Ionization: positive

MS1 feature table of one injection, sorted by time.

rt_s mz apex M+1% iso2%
739 556.452 1.8e1 - -
740 184.986 3.6e1 - -
740 158.008 9.1e0 - -
741 141.963 4.4e1 - -
741 141.000 2.6e1 - -
741 115.966 2.2e1 - -
741 156.991 7.1e0 - -
742 130.968 1.6e1 - -
742 321.192 6.1e0 - -
742 480.313 4.1e1 - -
742 115.968 2.3e1 - -
743 165.995 1.6e1 - -
743 101.007 6.1e0 - -
743 101.072 1.0e1 - -
743 137.963 7.3e0 - -
744 480.307 3.4e1 - -
744 113.017 2.4e1 - -
744 415.227 2.2e1 - -
744 117.966 1.6e1 - -
744 243.892 1.3e1 - -
745 186.962 3.3e1 - -
745 336.266 1.1e1 - -
745 100.011 1.4e1 - -
745 101.509 1.1e1 - -
745 245.877 1.0e1 - -
746 433.237 2.1e1 - -
746 393.325 7.1e0 - -
747 165.989 1.7e1 - -
747 140.998 2.2e1 - -
748 512.427 4.1e1 - -
748 468.402 1.9e1 - -
748 101.009 7.1e0 - -
748 161.980 6.1e0 - -
748 113.967 3.6e1 - -
748 110.522 6.7e0 - -
749 114.974 7.1e0 - -
749 480.314 3.1e1 - -
750 517.381 2.1e1 - -
750 149.027 2.7e1 - -
750 415.215 1.3e1 - -
751 473.353 2.1e1 - -
752 115.970 2.4e1 - -
752 100.012 1.1e1 - -
752 101.014 8.1e0 - -
753 539.415 7.1e0 - -
754 158.968 5.0e1 - -
755 241.894 2.3e1 - -
755 101.075 1.4e1 - -
755 468.407 3.4e1 - -
756 424.369 1.9e1 - -
756 158.010 8.5e0 - -
756 143.966 4.1e1 - -
757 128.953 1.9e1 - -
757 182.970 3.0e1 - -
757 451.372 2.9e1 - -
757 149.025 2.1e1 - -
757 539.435 6.4e0 - -
758 112.520 2.2e1 - -
758 556.453 2.1e1 - -
758 513.424 1.2e1 - -
758 126.970 8.1e0 - -
758 184.988 4.1e1 - -
758 335.262 2.4e1 - -
758 178.997 1.1e1 - -
760 468.391 3.8e1 - -
760 531.279 1.6e1 - -
760 101.508 7.4e0 - -
761 154.992 1.4e1 - -
761 165.992 1.3e1 - -
761 561.393 1.0e1 - -
761 169.977 9.1e0 - -
762 473.344 4.9e1 - -
762 509.294 4.0e1 - -
762 491.284 2.4e1 - -
762 158.002 9.6e0 - -
762 261.222 7.8e0 - -
763 518.385 8.1e0 - -
763 117.966 1.0e1 - -
764 363.315 2.2e1 - -
764 338.285 4.6e1 - -
764 473.358 3.8e1 - -
764 186.976 3.1e1 - -
764 565.220 2.1e1 - -
764 128.955 1.6e1 - -
764 526.434 1.0e1 - -
765 186.990 2.1e1 - -
765 101.013 7.1e0 - -
765 156.994 1.1e1 - -
765 284.914 1.0e1 - -
767 115.966 2.6e1 - -
767 531.278 2.0e1 - -
767 156.990 1.3e1 - -
767 556.457 1.0e1 - -
767 137.974 9.5e0 - -
767 101.511 9.1e0 - -
767 158.003 8.5e0 - -
767 425.365 9.1e0 - -
768 407.344 2.6e1 - -
768 111.984 1.0e1 - -
768 158.967 3.7e1 - -
